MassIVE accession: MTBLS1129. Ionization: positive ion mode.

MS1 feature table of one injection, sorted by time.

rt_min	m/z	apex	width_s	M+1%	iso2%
3.61	733.829	3.9e3	2	75	-
3.61	489.555	2.4e3	2	78	-
3.61	89.507	2.5e3	154	-	-
3.61	271.913	2.4e3	3	-	-
3.62	687.431	7.1e3	2	69	-
3.62	236.168	6.4e3	4	17	-
3.62	689.909	2.5e3	2	77	-
3.62	607.553	2.4e3	3	-	-
3.62	149.060	1.8e4	2	10	-
3.62	217.104	1.1e4	3	-	-
3.62	118.064	8.1e3	3	-	-
3.62	295.050	6.1e3	3	-	-
3.62	199.131	5.6e3	2	-	-
3.62	589.302	4.3e3	4	44	-
3.62	464.299	3.7e3	2	62	-
3.64	646.574	1.1e4	3	44	-
3.64	646.325	7.3e3	2	103	-
3.64	709.445	7.3e3	2	75	-
3.64	478.970	4.0e3	2	73	-
3.64	282.907	3.8e3	3	-	-
3.64	861.425	3.6e3	3	128	-
3.64	271.916	2.9e3	1	-	-
3.64	711.922	2.5e3	2	66	-
3.64	312.153	2.7e3	3	-	-
3.65	245.914	2.5e3	6	-	-
3.65	249.918	2.5e3	24	-	-
3.65	331.202	5.2e3	2	-	-
3.65	922.100	2.6e3	3	-	-
3.65	298.040	2.6e3	4	-	-
3.66	731.459	7.0e3	2	78	-
3.66	493.651	4.7e3	2	74	-
3.66	215.092	4.4e3	140	-	-
3.66	768.418	3.1e3	3	-	-
3.66	921.903	3.0e3	2	-	-
3.66	768.251	3.0e3	3	110	-
3.66	733.936	2.8e3	2	77	-
3.66	495.300	2.6e3	2	80	-
3.66	144.982	2.4e3	6	-	-
3.66	921.702	2.3e3	2	-	-
3.66	218.151	4.7e3	145	-	-
3.67	118.122	6.9e3	12	-	-
3.67	509.977	2.6e3	2	93	-
3.68	508.325	5.7e3	2	78	-
3.68	753.471	5.6e3	2	91	-
3.68	271.920	2.6e3	5	-	-
3.68	884.675	2.7e3	2	-	-
3.68	737.400	2.5e3	3	79	-
3.68	884.482	2.4e3	2	-	-
3.69	218.974	2.4e3	25	-	-
3.69	737.234	2.3e3	1	94	-
3.69	523.001	5.8e3	2	79	-
3.69	775.482	4.9e3	3	84	-
3.69	219.896	3.2e3	31	-	-
3.69	274.965	3.1e3	16	-	-
3.69	524.653	2.8e3	2	74	-
3.69	342.079	2.3e3	2	-	-
3.71	272.936	9.9e3	4	-	-
3.71	593.333	8.6e3	3	33	-
3.71	537.676	4.9e3	2	93	-
3.71	797.491	4.1e3	3	109	-
3.72	282.907	4.1e3	6	-	-
3.72	587.286	3.1e3	3	-	-
3.72	786.600	2.9e3	13	-	-
3.72	245.917	2.9e3	8	-	-
3.73	199.189	4.0e3	41	-	-
3.73	819.507	3.5e3	2	74	-
3.73	554.004	2.8e3	2	-	-
3.73	591.316	1.6e4	2	34	-
3.73	552.353	5.2e3	2	92	-
3.74	271.916	2.5e3	3	-	-
3.75	567.026	4.3e3	2	93	-
3.75	282.903	3.8e3	16	-	-
3.75	568.678	2.3e3	2	88	-
3.75	337.225	5.8e3	2	29	-
3.75	399.769	3.0e3	10	-	-
3.76	264.121	6.9e3	3	-	-
3.76	326.084	5.4e3	2	-	-
3.76	581.704	3.7e3	2	86	-
3.77	245.914	2.4e3	9	-	-
3.77	914.292	6.6e3	3	-	-
3.77	761.745	5.5e3	3	110	-
3.77	596.377	2.7e3	2	109	-
3.78	914.093	6.8e3	3	-	-
3.78	761.913	6.3e3	3	-	-
3.78	913.892	5.4e3	3	-	-
3.78	762.246	4.0e3	3	-	-
3.78	768.402	2.3e3	1	-	-
3.78	342.263	4.6e3	2	-	-
3.78	914.499	3.7e3	3	-	-
3.79	257.975	6.7e3	7	-	-
3.79	611.051	2.3e3	2	96	-
3.79	385.146	7.8e3	3	20	-
3.80	169.976	2.5e3	35	-	-
3.82	844.053	2.4e3	2	-	-
3.83	204.175	3.9e3	3	-	-
3.83	844.250	2.6e3	2	-	-
3.83	676.797	2.5e3	2	57	-
3.83	844.450	2.2e3	3	-	-
3.83	315.177	4.9e3	3	-	-
3.84	399.769	4.0e3	19	-	-
3.85	257.979	6.1e3	5	-	-
3.85	389.251	2.6e3	4	-	-
3.85	361.200	2.8e3	2	-	-
3.85	950.482	2.8e3	5	-	-
3.85	169.975	2.4e3	2	-	-
3.86	236.999	2.9e3	71	-	-
3.86	282.907	3.6e3	3	-	-
3.87	576.373	8.0e3	3	28	-
3.87	756.449	5.9e3	3	42	-
3.87	716.456	2.4e3	2	-	-
3.87	950.643	2.4e3	2	-	-
3.89	714.717	3.2e3	2	124	-
3.93	782.564	4.1e3	19	-	-
3.94	400.271	2.3e3	23	-	-
3.95	760.583	1.3e4	23	-	-
3.95	942.369	3.4e3	2	-	-
3.95	883.530	2.6e3	7	-	-
3.96	257.979	5.1e3	2	-	-
3.96	772.609	2.4e3	3	-	-
3.97	831.558	3.3e3	2	-	-
3.98	797.050	5.8e3	3	-	-
3.98	688.641	4.1e3	3	-	-
3.98	834.604	2.2e3	3	-	-
3.98	757.557	2.2e3	2	-	-
4.00	890.771	4.2e3	5	-	-
4.01	282.907	3.4e3	4	-	-
4.01	714.372	2.5e3	3	-	-
4.01	318.877	1.1e4	2	-	-
4.01	280.099	7.6e3	1	-	-
4.01	231.907	6.7e3	85	-	-
4.03	761.586	5.8e3	22	-	-
4.03	797.107	4.2e3	3	-	-
4.03	786.598	7.5e3	21	40	-
4.05	603.976	2.4e3	2	-	-
4.05	810.603	2.3e3	4	-	-
4.06	282.903	3.2e3	6	-	-
4.06	611.787	3.0e3	1	-	-
4.06	621.584	2.7e3	2	-	-
4.06	611.988	2.6e3	2	-	-
4.06	620.793	2.5e3	2	-	-
4.07	788.613	4.0e3	16	-	-
4.07	620.594	2.9e3	2	-	-
4.07	841.453	2.7e3	8	-	-
4.07	629.599	3.0e3	2	-	-
4.07	629.398	2.8e3	2	-	-
4.07	630.390	2.3e3	2	-	-
4.07	771.235	2.2e3	2	-	-
4.08	639.195	2.7e3	2	-	-
4.08	639.394	2.5e3	1	-	-
4.08	647.006	3.8e3	2	-	-
4.08	647.213	3.4e3	2	-	-
4.08	836.071	3.4e3	2	-	-
4.08	638.201	3.2e3	2	-	-
4.08	638.405	3.1e3	1	-	-
4.09	647.998	3.3e3	2	-	-
4.09	808.582	2.7e3	5	-	-
4.09	793.249	2.4e3	1	-	-
4.09	916.104	2.2e3	2	-	-
4.09	655.813	3.2e3	3	-	-
4.09	656.015	3.0e3	2	-	-
4.09	656.804	2.4e3	2	-	-
4.10	664.621	3.7e3	3	-	-
4.10	664.819	3.1e3	2	-	-
4.10	665.611	2.9e3	2	-	-
4.10	557.849	2.5e3	1	-	-
4.10	399.773	2.4e3	4	-	-
4.10	674.416	2.4e3	2	-	-
4.10	565.185	2.3e3	1	-	-
4.11	682.232	3.3e3	2	-	-
4.11	673.624	3.1e3	2	-	-
4.11	787.600	3.0e3	7	-	-
4.11	673.425	2.8e3	2	-	-
4.11	572.356	2.4e3	1	-	-
4.11	838.518	2.4e3	4	-	-
4.12	579.697	2.4e3	2	-	-
4.12	683.220	2.4e3	2	-	-
4.12	692.027	2.4e3	1	-	-
4.12	587.031	2.9e3	2	-	-
4.12	578.869	2.9e3	1	-	-
4.12	682.432	2.7e3	2	-	-
4.12	586.208	2.5e3	2	-	-
4.12	700.038	2.5e3	1	-	-
4.12	587.199	2.4e3	2	-	-
4.12	700.832	2.3e3	2	-	-
4.13	296.117	4.3e3	3	-	-
4.13	782.569	3.1e3	6	-	-
4.13	594.369	3.1e3	2	-	-
4.13	593.545	2.8e3	2	-	-
4.13	708.645	2.6e3	2	-	-
4.13	810.589	2.3e3	3	-	-
4.13	299.111	8.8e3	3	-	-
4.13	699.837	3.0e3	2	-	-
4.13	708.845	2.7e3	2	-	-
4.13	700.246	2.4e3	1	-	-
4.13	717.649	2.3e3	1	-	-
4.14	239.969	8.5e3	2	-	-
4.14	609.213	3.2e3	2	-	-
4.14	601.707	3.0e3	2	-	-
4.14	600.880	2.7e3	1	-	-
4.14	601.877	2.6e3	2	-	-
4.14	717.449	2.3e3	1	-	-
4.14	786.608	4.8e3	2	-	-
4.14	609.046	3.0e3	2	-	-
4.14	601.053	2.9e3	2	-	-
4.14	608.218	2.6e3	1	-	-
4.15	616.384	2.6e3	2	-	-
4.15	788.619	3.4e3	11	72	-
4.15	616.553	2.4e3	2	-	-
4.16	631.226	2.3e3	1	-	-
4.16	375.234	3.6e3	2	-	-
4.16	137.987	2.5e3	210	-	-
4.17	738.437	3.6e3	2	-	-
4.17	558.359	3.6e3	1	-	-
4.20	213.146	3.9e3	3	-	-
4.21	471.183	1.2e4	2	17	-
4.21	266.174	4.9e3	3	-	-
4.22	261.110	7.4e3	3	-	-
4.23	165.070	8.5e3	2	-	-
4.23	203.042	6.7e3	2	-	-
4.23	226.178	5.3e3	3	-	-
4.23	166.076	4.4e3	2	-	-
4.23	357.137	3.8e3	4	-	-
4.23	282.903	3.6e3	8	-	-
4.26	307.180	7.5e3	2	21	-
4.26	165.047	3.2e3	1	-	-
4.26	929.037	9.5e3	3	-	-
4.26	314.135	5.5e3	2	-	-
4.26	147.038	2.5e3	3	-	-
4.27	282.907	3.5e3	2	-	-
4.27	852.118	3.3e3	7	-	-
4.27	356.077	2.6e3	2	-	-
4.27	867.129	2.4e3	3	-	-
4.27	290.073	9.0e3	4	-	-
4.27	929.311	8.2e3	4	-	-
4.27	439.160	4.6e3	3	-	-
4.27	292.076	4.0e3	3	-	-
4.27	189.119	2.5e3	3	-	-
4.28	479.141	1.8e4	3	19	103
4.28	929.217	9.8e3	3	-	-
4.28	851.784	9.6e3	3	-	-
4.28	786.505	4.7e3	2	-	-
4.28	470.136	2.4e3	2	-	-
4.28	292.073	4.5e3	3	-	-
4.29	202.216	6.5e3	3	-	-
4.30	398.342	6.2e3	2	-	-
4.30	274.965	2.4e3	28	-	-
4.31	353.227	3.6e3	2	-	-
4.34	199.184	8.4e3	5	-	-
4.34	782.568	2.4e3	5	-	-
4.35	262.236	6.5e3	3	-	-
4.35	257.979	4.7e3	3	-	-
4.35	165.045	3.6e3	50	-	-
4.35	115.961	2.3e3	81	-	-
4.39	163.074	4.3e3	3	-	-
4.39	226.215	3.2e3	3	-	-
4.39	323.082	3.1e3	3	-	-
4.40	246.151	9.7e3	4	13	-
4.40	244.229	3.4e3	3	-	-
4.40	257.979	4.9e3	4	-	-
4.41	229.139	2.3e3	15	-	-
4.41	216.101	3.6e3	2	-	-
4.42	210.186	3.2e3	3	-	-
4.44	219.899	4.0e3	3	-	-
4.45	257.975	4.8e3	3	-	-
4.45	330.198	2.8e3	3	-	-
4.45	187.055	3.3e3	22	-	-
4.46	257.131	3.4e3	3	-	-
4.46	272.936	8.4e3	3	-	-
4.47	274.968	2.3e3	4	-	-
4.49	274.965	2.6e3	2	-	-
4.51	192.137	3.1e3	3	-	-
4.51	318.878	1.0e4	1	-	-
4.53	118.064	7.9e3	42	-	-
4.54	181.122	3.1e3	3	-	-
4.54	353.147	2.6e3	3	-	-
4.54	245.917	2.5e3	6	-	-
4.55	557.223	3.4e3	3	37	-
4.59	259.094	2.8e3	3	-	-
4.60	287.173	1.1e4	3	16	-
4.61	249.918	2.3e3	28	-	-
4.61	240.965	2.3e3	11	-	-
4.62	112.978	1.2e4	237	-	-
4.62	367.135	9.2e3	3	-	-
4.62	169.048	4.7e3	7	-	-
4.64	250.177	1.2e4	6	13	-
4.65	229.139	2.3e3	12	-	-
4.66	239.966	1.1e4	34	-	-
4.66	301.075	3.8e3	62	-	-
4.66	154.004	3.0e3	122	-	-
4.67	141.982	5.0e3	2	-	-
4.67	282.907	4.3e3	3	-	-
4.67	225.911	2.8e3	19	-	-
4.67	362.196	5.5e3	2	-	-
4.67	219.896	4.5e3	23	-	-
4.68	362.191	4.8e3	3	-	-
4.68	247.891	2.4e3	2	-	-
4.69	344.874	3.5e3	22	-	-
4.70	271.188	9.7e3	3	15	-
4.70	118.121	9.1e3	10	-	-
4.70	141.958	5.2e3	2	-	-
4.70	282.903	4.1e3	25	-	-
4.71	247.179	3.4e3	3	-	-
4.72	344.212	4.9e3	3	28	-
4.72	223.063	2.4e3	2	-	-
4.73	239.969	9.9e3	2	-	-
4.73	308.125	5.5e3	3	-	-
4.73	270.168	2.7e3	3	-	-
4.75	156.040	4.9e3	270	-	-
4.75	167.549	2.9e3	59	-	-
4.76	118.064	8.8e3	3	-	-
4.77	128.951	1.6e4	337	-	-
4.78	260.166	3.2e3	3	-	-
4.78	359.289	7.2e3	3	20	-
4.79	245.914	2.5e3	4	-	-
4.79	229.142	2.3e3	2	-	-
4.81	90.526	4.5e3	166	-	-
4.83	353.157	6.6e3	3	-	-
4.83	282.907	4.1e3	2	-	-
4.84	272.933	9.4e3	14	-	-
4.86	309.132	1.5e4	3	12	-
4.86	365.277	4.7e3	3	-	-
4.86	282.903	4.1e3	7	-	-
4.86	343.295	2.6e3	2	-	-
4.87	255.157	4.3e3	3	-	-
4.87	240.229	2.4e3	3	-	-
4.87	257.975	4.7e3	10	-	-
4.87	282.907	4.1e3	4	-	-
4.88	219.899	4.4e3	3	-	-
4.88	247.891	2.8e3	6	-	-
4.89	350.140	3.1e3	3	-	-
4.89	786.599	2.6e3	25	-	-
4.90	171.992	4.4e3	228	-	-
4.90	171.136	3.6e3	2	-	-
4.90	168.023	2.9e3	177	-	-
4.91	256.263	3.2e3	3	-	-
4.93	260.925	3.6e3	132	-	-
4.94	272.933	9.4e3	2	-	-
4.94	231.250	5.6e3	3	-	-
4.94	90.507	4.7e3	9	-	-
4.94	173.929	2.7e3	202	-	-
4.94	90.526	4.8e3	3	-	-
4.94	126.989	4.7e3	262	-	-
4.95	318.299	4.0e3	3	-	-
4.96	344.220	4.0e3	3	-	-
4.96	593.333	3.6e3	3	41	-
4.97	176.971	3.4e3	164	-	-
4.98	257.975	4.4e3	2	-	-
4.98	247.891	2.5e3	2	-	-
4.98	236.999	2.7e3	2	-	-
4.98	149.021	2.5e3	2	-	-
4.99	288.291	1.1e4	7	-	-
4.99	385.306	8.1e3	3	-	-
4.99	358.227	3.6e3	3	-	-
5.01	169.976	3.3e3	130	-	-
5.01	318.876	8.6e3	1	-	-
5.01	101.950	7.5e3	1	-	-
5.01	280.097	7.2e3	1	-	-
5.01	229.142	3.4e3	8	-	-
5.02	239.966	1.2e4	78	-	-
5.02	786.590	2.4e3	4	-	-
5.02	256.954	3.9e3	118	-	-
5.03	260.925	3.6e3	38	-	-
5.03	219.896	4.7e3	19	-	-
5.04	249.918	2.3e3	8	-	-
5.05	272.257	1.0e4	3	-	-
5.05	254.246	6.9e3	3	18	-
5.05	229.139	2.3e3	3	-	-
5.05	245.914	2.4e3	7	-	-
5.06	254.249	6.1e3	3	-	-
5.06	260.238	2.9e3	2	-	-
5.08	272.933	9.9e3	79	-	-
5.08	257.975	4.4e3	9	-	-
5.10	247.894	2.8e3	7	-	-
5.11	443.233	7.0e3	3	-	-
5.11	318.106	9.0e3	3	14	41
5.11	535.205	7.4e3	3	23	106
5.12	244.261	4.1e3	2	-	-
5.12	208.943	5.0e3	155	-	-
5.12	329.225	2.4e3	3	-	-
5.13	165.069	8.7e3	3	-	-
5.13	203.043	2.9e3	3	-	-
5.13	217.107	2.6e3	3	-	-
5.13	201.047	7.8e3	3	-	-
5.13	166.076	3.4e3	2	-	-
5.15	217.101	2.5e3	3	-	-
5.16	254.246	4.6e3	3	-	-
5.17	348.214	5.0e3	3	-	-
5.17	348.989	4.7e3	4	-	-
5.17	282.903	4.4e3	30	-	-
5.17	254.249	4.3e3	3	-	-
5.17	236.999	2.9e3	29	-	-
5.17	297.875	2.3e3	91	-	-
5.17	184.002	1.2e4	249	-	-
5.17	272.936	9.0e3	3	-	-
5.17	350.985	5.0e3	4	-	-
5.17	327.007	3.2e3	4	-	-
5.17	251.000	2.7e3	4	-	-
5.18	214.252	1.3e4	3	15	-
5.18	327.179	3.0e3	3	-	-
5.19	443.233	4.0e3	3	28	-
